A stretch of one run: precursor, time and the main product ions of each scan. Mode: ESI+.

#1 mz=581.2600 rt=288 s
102.0591 36
120.0843 64
125.0597 28
150.0605 44
153.1049 36
217.0819 32
240.0368 48
255.1178 44
256.1964 35
271.1446 100
304.1215 32
316.8455 38
318.0912 42
324.1106 28
382.1196 53
391.1976 56
397.2047 29
431.2046 33
432.2456 51
442.1327 45
446.1092 39
447.8768 28
448.0998 28
458.0906 39
459.0049 45
461.1732 32
466.1070 39
476.3286 34
485.1985 28
494.3347 31
513.7003 28
529.2302 49
536.2878 28
546.1849 34
563.1523 65
579.4302 32

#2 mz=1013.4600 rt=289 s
107.0874 1
258.1752 2
377.1849 1
454.1515 2
511.9488 2
525.8951 2
707.3843 4
733.2076 1
744.6179 2
754.2070 2
757.4210 3
776.8202 1
780.1538 2
802.2493 2
803.2791 2
817.5264 1
852.7970 1
856.6692 2
885.1679 1
905.2725 1
965.4186 1
965.7139 1
967.2582 1
969.5878 1
970.2249 1
973.3856 2
978.2275 1
983.2867 1
986.9168 1
987.3207 1
991.8790 2
994.0435 2
997.3322 1
1001.7073 2
1006.3876 2
1013.4515 100

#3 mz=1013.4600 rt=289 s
298.2731 4
302.1660 2
329.0985 2
497.1669 2
554.2026 2
557.2003 2
584.3071 2
617.3590 2
643.9468 2
658.4969 5
691.2855 4
691.8860 2
704.9644 2
816.7738 2
827.9805 2
839.7044 2
847.2081 2
852.1258 2
885.3143 2
892.1519 2
897.1002 2
897.5143 2
911.7513 4
917.2438 3
920.6154 3
922.8510 2
944.2432 2
946.8019 2
990.3306 3
995.2742 3
997.3791 7
1005.1936 3
1005.7414 2
1005.8720 2
1008.1242 2
1013.4583 100

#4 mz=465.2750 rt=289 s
86.0622 12
142.0594 15
143.1204 15
149.0569 10
149.1047 16
156.0793 10
169.1133 17
176.0831 13
178.1367 18
179.0452 11
191.0591 12
214.1356 13
256.0622 11
257.0883 17
260.0811 17
264.1690 17
271.1732 18
279.1107 11
279.1794 19
292.1703 11
301.2217 10
315.0895 14
323.0694 10
333.1334 10
335.0244 14
351.2503 10
354.0731 12
355.0955 12
387.2409 13
390.1549 12
406.2264 11
424.1960 11
437.3127 11
447.2600 11
448.2410 21
465.2816 100

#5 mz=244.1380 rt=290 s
134.0820 3
163.0854 5
183.1095 6
196.1122 13
210.1267 12
211.1277 8
211.1388 24
212.1495 4
214.1273 5
215.1285 4
226.1595 100
227.0372 6
227.1653 19

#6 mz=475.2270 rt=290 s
112.1010 39
150.0855 47
169.0526 38
179.0943 40
207.0630 34
221.1250 39
227.0381 63
232.1525 44
245.0431 88
245.0545 56
248.1534 44
250.1499 43
252.1759 34
261.0809 45
261.1994 46
271.2001 100
293.2144 86
305.1532 67
322.0864 38
341.0817 34
343.2252 99
343.2416 59
359.1156 36
362.2108 51
373.0412 36
380.1582 32
383.0402 36
411.1107 41
421.2394 40
439.2465 70
440.2511 44
457.1128 72
457.2561 41
457.2899 82
457.3356 33
458.2693 37

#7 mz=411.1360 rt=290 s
83.0895 19
97.0706 24
114.0929 19
123.0750 24
128.0754 22
147.0818 28
147.1295 26
148.0795 31
155.1299 20
163.0855 31
166.1670 20
183.1236 22
205.1329 19
224.0919 32
224.1305 21
225.1558 19
275.1358 30
278.0608 19
298.1725 24
314.2449 25
319.1872 18
323.1681 33
326.2883 22
333.2038 20
347.1829 25
347.9605 23
349.2377 100
350.1190 23
352.1996 21
354.1670 26
367.1680 21
367.2375 66
371.1482 19
371.1935 42
393.2209 58
394.9556 19

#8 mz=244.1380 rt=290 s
79.0544 5
81.0699 3
125.1102 6
159.1208 4
163.0813 6
173.0771 4
187.0404 4
196.1124 6
196.1282 4
198.1286 5
200.1234 6
210.1271 20
211.1352 29
211.1519 4
212.0090 4
212.0207 7
215.1408 3
226.1608 100
227.0407 5
227.1582 7
227.1690 18

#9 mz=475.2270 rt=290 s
84.0471 29
109.1061 34
111.0878 26
128.0733 39
128.1058 33
130.0859 25
136.0649 24
142.1234 45
151.0693 28
165.1294 32
190.1242 32
194.1311 33
218.1722 36
227.0362 100
227.0450 38
227.0575 25
248.0378 25
250.1486 46
263.1653 47
273.0443 25
293.2075 52
305.1726 27
311.2163 28
311.2326 38
316.0603 37
318.1668 34
343.2177 65
354.2558 28
360.0525 36
434.2032 31
439.2437 61
439.2772 32
440.2878 28
458.2346 30
458.2779 39
458.3284 68

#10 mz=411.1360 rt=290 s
112.1133 40
123.1022 22
139.0403 46
145.0426 27
145.1043 32
148.1329 44
153.0939 78
157.0563 27
159.1190 31
162.0605 28
165.1503 31
175.1215 26
181.0253 28
199.0781 22
199.1477 23
209.0790 52
226.1915 28
228.1123 25
228.1749 26
252.1347 26
253.1381 36
265.2302 27
276.7306 28
306.1136 25
330.1100 28
331.1879 31
333.2248 28
349.1722 24
349.2331 27
352.7243 24
353.1566 28
355.0398 25
371.1895 100
376.1708 23
393.2348 72
393.2780 25

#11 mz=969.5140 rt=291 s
138.0630 4
151.0445 3
177.0586 3
197.0827 2
238.0154 3
276.0148 2
283.0820 2
305.0952 2
369.1299 2
381.0447 3
471.1668 2
475.2489 2
493.7973 4
521.2774 2
573.2993 2
591.2141 2
604.2283 2
609.2064 2
644.3126 2
693.2700 2
705.7067 2
709.1884 2
711.1199 2
791.0846 3
807.2131 2
807.4494 2
818.8133 2
852.0726 2
853.3652 2
903.1717 2
909.3269 4
921.4293 2
924.2475 2
926.7531 2
959.7903 2
969.5204 100

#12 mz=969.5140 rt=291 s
181.0918 1
183.1198 1
193.0439 1
254.9763 1
302.0892 1
325.1050 1
365.3846 1
366.1331 1
402.7706 2
422.1183 2
433.1417 1
435.1446 2
457.3388 1
461.7616 2
511.0891 1
627.1117 1
647.1929 1
663.0693 1
665.2849 2
696.2039 1
731.2379 2
732.7895 3
754.2170 1
766.6669 2
787.3235 1
788.6506 1
788.8912 1
790.6805 1
811.5782 2
814.7749 1
818.7410 1
863.7441 1
921.8947 1
934.3055 2
953.2598 2
969.5059 100

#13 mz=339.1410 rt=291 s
72.0489 9
93.0303 9
93.0352 15
96.0474 8
121.0285 100
122.0331 7
133.1026 6
136.0379 12
140.0481 6
148.0850 8
149.0642 7
149.1259 15
175.0724 6
179.0640 6
184.1003 6
190.0514 42
190.1674 12
198.0692 8
198.0986 6
207.1724 6
210.1401 6
212.1784 7
220.0648 6
222.1500 7
222.1639 7
234.0629 6
249.0909 7
258.1515 7
264.0988 6
267.1906 8
293.0363 6
296.2474 8
304.2737 12
305.1907 18
306.1293 6
312.1374 7

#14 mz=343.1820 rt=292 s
91.0522 31
109.0719 38
109.1046 34
111.0799 28
117.0737 28
125.0928 29
139.0740 42
150.1074 46
151.0394 28
152.0763 24
153.1456 38
154.1275 27
159.1206 35
161.0921 22
172.1146 24
173.1362 41
175.0852 25
179.1082 84
187.1107 32
191.0713 29
195.0548 36
203.1571 37
210.1569 22
217.1606 55
233.0658 26
238.0390 30
240.0779 29
243.0981 32
243.1168 35
251.0358 100
251.1040 22
261.0494 27
270.1557 31
282.0624 22
283.0664 49
285.1796 25

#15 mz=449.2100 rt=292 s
70.0650 4
112.1142 7
127.0887 5
135.1171 4
137.0955 4
157.1436 6
175.1581 7
181.0510 3
192.1129 3
210.1610 4
216.0652 5
271.0999 4
287.0875 5
294.1527 3
295.1556 3
303.8323 3
308.0800 3
315.0856 3
316.7989 7
323.2249 4
331.1528 3
377.2133 4
391.2217 5
391.2341 3
391.2732 4
431.2236 3
432.1708 4
432.2019 100
432.2311 7
433.0785 4
434.2594 3

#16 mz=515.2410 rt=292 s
89.0571 13
98.0734 31
110.9812 11
119.0856 31
130.0469 12
139.0946 18
140.0690 11
140.0899 16
156.1030 10
157.0865 9
173.0872 10
194.9932 12
195.1245 11
201.1727 13
204.1742 15
210.0964 9
221.0489 10
257.0601 100
261.0238 15
263.1097 9
265.2018 11
274.0346 12
305.0952 11
324.0892 16
334.0941 15
347.2148 10
369.1418 10
382.3316 23
392.1210 12
396.1428 13
397.1671 15
455.1154 11
479.2892 21
497.2160 12
498.2504 10
515.2368 43

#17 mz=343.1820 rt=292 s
93.0731 47
101.0584 31
107.0934 58
109.0652 47
111.0131 38
119.0895 52
123.1207 31
127.0770 46
133.1003 38
135.1229 33
136.0813 30
137.0648 36
145.1121 32
148.0504 31
165.0940 100
169.0948 38
172.1023 68
177.1369 88
179.1026 40
186.1448 69
190.1661 29
195.1440 47
200.0435 31
201.1349 38
207.0723 37
211.8245 77
223.0383 39
231.1050 64
244.1357 35
245.1446 45
251.0248 49
256.1276 32
299.2152 30
307.0993 68
308.1645 32
326.1729 46

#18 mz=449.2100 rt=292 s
122.1066 4
145.0636 4
175.1259 3
208.0784 4
221.0573 3
223.0576 5
294.1610 3
303.1853 4
341.1206 4
347.2485 4
407.2386 6
407.6563 4
413.1890 3
415.2291 4
432.2039 100

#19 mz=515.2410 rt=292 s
72.0793 16
91.0632 46
95.0515 24
110.0330 25
119.0902 57
133.0921 24
136.0902 23
177.0614 36
189.1620 21
209.0518 39
219.0957 19
219.1303 22
248.0571 47
249.1837 27
257.0595 44
257.0677 100
271.1369 41
273.0292 18
330.0799 18
333.1416 19
341.1368 19
346.0666 21
361.3088 24
389.1446 56
389.6584 52
393.0822 24
400.1639 26
414.0752 16
428.1341 18
435.1866 17
436.2569 40
457.2031 21
462.2712 25
469.2980 29
483.1272 41
498.2619 29

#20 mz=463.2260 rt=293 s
114.0933 34
121.0377 28
127.1275 25
155.0988 26
176.0444 61
207.0288 32
209.1414 32
220.1018 25
233.0792 28
242.0357 27
254.1118 50
254.1230 54
267.1379 26
268.2222 53
273.0852 38
274.0839 48
287.7270 48
296.2121 35
301.0474 30
308.1140 28
333.1802 29
335.1964 68
339.1016 92
344.1314 40
351.2642 100
352.0485 32
364.1734 50
371.2761 60
386.0490 26
405.2198 29
409.1310 26
427.2253 89
431.2151 32
445.2848 30
445.9796 30
454.7877 39

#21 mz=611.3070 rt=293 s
114.0991 47
133.1043 90
201.1268 53
211.0487 86
223.8250 62
233.0819 91
250.0712 47
251.0332 59
269.1493 41
291.1285 59
321.1233 100
326.1109 57
335.1962 52
354.1089 48
364.0214 62
367.2208 83
368.9923 43
369.1345 43
374.4071 41
415.1432 40
443.1494 48
449.2417 41
484.3566 43
491.0478 41
497.9441 50
508.7400 48
537.3120 59
551.1776 98
552.3043 41
554.3301 43
561.0744 48
562.5244 74
593.2034 48
594.3502 97
601.8868 53

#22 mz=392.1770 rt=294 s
94.0716 7
95.0449 7
122.0581 6
123.1236 4
131.0925 7
139.1147 5
144.0911 4
145.1064 4
160.9944 4
167.0962 6
168.0683 10
175.1098 4
179.1137 4
192.0611 17
193.0790 6
205.0829 5
210.0722 12
210.0791 35
215.1090 4
220.1015 7
245.1098 4
273.0921 8
273.1096 5
304.1997 5
307.1692 9
330.2065 100
330.2249 23
331.2111 20
332.1993 8
339.1829 8
346.2179 10
374.1971 51
375.0811 7
375.1693 9
375.1936 13
375.2090 5

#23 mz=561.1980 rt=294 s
138.0565 82
239.1145 100
239.1856 64
249.1308 41
251.0718 64
256.0717 70
274.1919 63
285.1410 41
292.1231 51
292.1345 45
293.0345 43
294.0821 37
306.1457 53
329.0956 38
332.1376 53
333.1736 47
334.0954 54
350.1072 37
356.0606 74
368.0939 47
368.6736 54
371.1706 50
382.2255 53
401.2832 38
414.1390 43
418.1654 50
439.1865 50
447.1010 38
463.2781 82
464.7967 92
517.2484 36
520.2886 39
532.0540 36
543.1913 63
544.3002 85
553.2911 36

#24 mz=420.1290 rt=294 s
57.0712 15
109.1025 15
112.0859 27
144.0762 29
147.0849 20
149.0214 39
155.0341 17
158.1033 17
165.0949 17
181.9847 17
191.1559 16
194.0501 18
205.1181 18
207.0661 23
229.0400 18
229.0560 46
243.1049 32
253.1844 28
273.0714 16
290.9558 17
306.1934 21
320.0830 19
324.1115 21
325.1705 35
326.1878 26
332.1556 21
340.1835 100
340.2067 39
341.2106 26
359.1734 16
363.0716 21
363.2249 17
376.1576 24
376.1769 61
377.1490 16
403.2185 15

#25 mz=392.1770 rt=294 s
100.0850 11
112.1084 8
114.0998 5
125.0657 5
167.0978 6
168.0639 7
175.0888 5
190.0799 5
192.0688 12
193.0856 6
196.2004 5
208.1050 6
210.0774 28
210.0892 8
220.1073 7
252.1348 7
257.0890 6
260.1639 12
273.0887 6
274.2128 6
276.0914 6
277.1066 14
307.1174 9
315.0053 7
319.2143 7
328.2444 7
330.2056 100
331.2071 20
333.1821 9
346.1948 20
346.2072 16
347.1928 17
356.1837 23
374.1952 92
374.2205 12
375.1981 11

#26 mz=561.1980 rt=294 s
87.0432 28
103.0397 38
103.0758 36
125.0908 32
133.0898 100
136.0346 57
141.0876 29
251.1397 82
253.0106 37
256.1318 29
271.0710 63
291.0775 50
292.1288 92
294.1855 34
297.0924 34
308.1523 67
313.0460 32
315.2231 32
325.1395 41
336.0824 43
336.1777 32
342.0638 29
354.0719 32
400.1408 32
415.2344 45
420.1595 47
421.1733 38
429.1123 32
433.1164 36
440.0968 37
503.2552 32
525.2589 33
534.0301 30
543.1663 29
543.2747 75
543.2889 59

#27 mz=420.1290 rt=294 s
85.0699 23
100.1120 23
107.0534 21
114.0872 23
151.0685 27
152.0387 23
155.0264 27
159.1266 25
169.0578 34
173.9592 18
180.0870 17
196.0595 22
197.1389 27
207.0686 36
212.0488 35
224.0935 18
227.1403 17
229.0457 87
237.0797 33
256.0990 22
263.0749 37
266.0844 26
301.0039 23
311.1167 24
322.1112 29
328.1796 19
335.1952 17
340.1890 100
341.2088 39
342.0724 22
357.2211 17
361.1772 22
376.1720 43
392.2900 32
403.2041 31
404.2548 34

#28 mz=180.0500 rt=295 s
91.0604 4
98.9631 3
123.0863 5
152.0625 100
153.0689 41
154.0785 5
165.0708 6
178.0730 8

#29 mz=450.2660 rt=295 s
95.0948 39
115.0571 46
127.0519 83
132.1087 58
137.0504 56
151.0721 46
156.0805 51
167.1040 39
203.0954 38
206.1201 50
207.0717 47
213.1653 39
221.1624 40
227.0919 85
229.0904 58
255.1348 39
261.0976 39
286.0516 44
299.2170 64
300.1020 39
306.0742 42
306.1225 43
315.0980 39
322.2370 54
322.2522 83
330.1812 39
342.1796 39
350.0016 68
384.1884 83
388.2162 40
389.1984 92
403.0951 71
415.2124 44
433.1694 100
433.2312 89
435.3293 54

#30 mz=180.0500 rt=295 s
105.0676 6
122.1023 9
126.0510 3
127.0595 4
135.0774 3
151.0516 7
151.0591 19
152.0632 100
153.0681 41
153.0812 10
154.0718 3
165.0720 5
178.0781 5

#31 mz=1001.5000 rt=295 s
219.1255 1
336.0957 1
348.0171 2
359.1422 1
469.2008 1
481.2093 1
505.1940 1
528.1611 1
537.2036 1
550.1161 1
596.2869 1
614.6519 2
617.3376 4
642.2645 1
671.1973 1
682.3315 1
741.2859 1
763.6089 1
774.2661 1
775.4037 1
795.1138 1
831.3450 1
834.8519 1
841.2087 1
850.8137 1
853.1969 2
854.8574 1
867.4305 1
895.1138 2
943.2602 1
956.3220 1
964.7954 1
978.0611 1
979.5575 1
983.3412 1
1001.4896 100

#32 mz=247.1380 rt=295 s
67.0568 24
79.0539 11
83.0629 11
93.0736 13
95.0833 16
105.0681 27
105.0742 35
106.0739 17
107.0471 13
107.0875 18
116.0656 29
117.0688 38
119.0800 10
119.0885 29
128.0629 10
129.0704 13
130.0755 19
131.0837 32
132.0831 17
133.1031 20
139.0388 12
143.0846 13
145.0983 100
146.0986 11
147.1129 15
147.1208 12
159.1186 65
161.1314 16
171.1175 10
173.1360 34
185.0972 11
187.1454 66
188.1405 44
188.1508 45
189.0708 11
230.1924 11

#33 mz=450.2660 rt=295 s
105.0726 31
108.0594 57
127.0400 51
128.0739 79
133.1040 51
135.1185 48
137.1005 31
147.1190 51
153.0600 35
159.1152 31
179.0734 39
181.0797 32
187.1550 31
215.1339 34
219.1127 51
221.1959 35
223.1523 62
233.0221 36
235.1429 31
249.1583 39
250.1513 36
276.1605 47
287.1625 47
295.2056 100
297.0832 55
302.0484 31
322.2500 54
323.1867 99
347.6672 78
358.1898 38
392.2592 75
402.1201 34
405.0651 44
415.1321 51
433.2167 32
433.2694 81

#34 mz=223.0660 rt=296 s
77.0386 6
79.0553 6
91.0523 13
91.0574 25
92.0562 7
93.0721 8
97.9698 16
100.9307 6
102.0508 7
111.0454 100
111.0806 6
115.0567 51
117.0714 36
119.0851 13
120.0986 7
121.0640 32
121.0746 9
135.0404 7
135.0492 10
135.0803 7
136.0866 7
136.0930 6
137.9697 7
138.0679 5
141.9374 5
145.0665 59
146.0750 15
149.0662 7
161.0599 6
163.0794 6
173.0638 5
177.0892 6
207.1216 5
207.9845 12
208.1207 14
209.1239 6

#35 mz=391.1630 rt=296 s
70.0643 22
107.0524 31
112.0820 25
114.0875 37
120.0814 26
131.0496 25
140.9883 23
146.0745 100
149.0669 27
149.1046 28
205.0992 24
213.1358 36
217.0566 23
225.1578 25
242.1523 40
243.1083 32
254.7325 25
260.0781 46
266.2183 39
292.1446 24
294.1970 25
296.0650 24
299.1093 27
310.1693 26
319.1502 27
323.1122 68
328.1125 37
329.2266 23
333.0899 25
334.1377 23
334.2017 24
359.2424 68
374.1717 28
374.2324 44
375.1874 27
391.1579 80

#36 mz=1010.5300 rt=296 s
207.1451 4
247.1731 11
265.1801 16
283.1957 7
519.3409 4
537.3425 100
538.3465 31
669.3878 39
670.3864 8
831.4515 8
993.4905 11
1002.1672 3

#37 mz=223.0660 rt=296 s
91.0520 36
91.0577 38
95.0941 6
97.9699 18
104.0665 6
105.0684 8
111.0466 100
111.0789 10
111.0867 6
112.0501 6
115.0481 12
115.0560 38
116.0650 6
117.0668 21
117.0759 18
118.0723 6
119.0836 6
120.0952 7
121.0651 6
135.0421 13
135.0890 5
136.0925 12
144.0650 6
145.0670 52
147.0785 7
149.0580 7
153.0857 6
163.0707 8
163.0781 20
173.0594 6
181.0873 7
182.0916 8
182.1086 7
196.1223 5
207.9809 9
208.1050 6

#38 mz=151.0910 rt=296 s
58.0662 14
69.0424 23
69.0477 100
69.9903 38
77.0400 14
79.0592 30
102.0535 19
105.0698 14
107.0737 14
108.0597 24
121.0699 19
121.0857 17
124.1150 44
124.9616 14
126.0505 20

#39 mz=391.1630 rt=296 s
85.0640 39
114.0941 62
119.0969 48
120.0783 91
121.0848 43
133.1022 61
144.0936 43
149.0260 92
159.1194 54
187.1149 59
188.1527 61
195.1041 41
203.1156 51
214.1202 44
220.1464 62
230.0847 43
237.1392 49
250.0940 66
254.0840 54
257.0413 41
273.1834 52
276.1735 100
285.0283 41
292.0666 41
301.1833 46
308.0655 51
308.2115 41
309.1115 44
311.1404 48
329.0967 41
330.2424 41
357.1784 72
364.0952 41
373.1526 41
373.2080 51
374.2300 100

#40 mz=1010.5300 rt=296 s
235.1683 3
247.1686 6
265.1804 13
265.1964 4
283.1963 5
519.3319 7
537.3419 100
538.3443 24
669.3882 38
670.3892 15
699.4097 3
831.4391 7
993.4672 4
993.5050 4

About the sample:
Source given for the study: cover crops
Study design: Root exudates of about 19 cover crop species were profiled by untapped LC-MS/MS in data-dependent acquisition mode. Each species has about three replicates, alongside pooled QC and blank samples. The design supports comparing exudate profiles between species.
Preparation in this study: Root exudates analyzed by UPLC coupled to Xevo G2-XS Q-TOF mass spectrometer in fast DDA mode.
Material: root exudate
Data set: CoverCrop RootExudates LCMS/MS DDA
MassIVE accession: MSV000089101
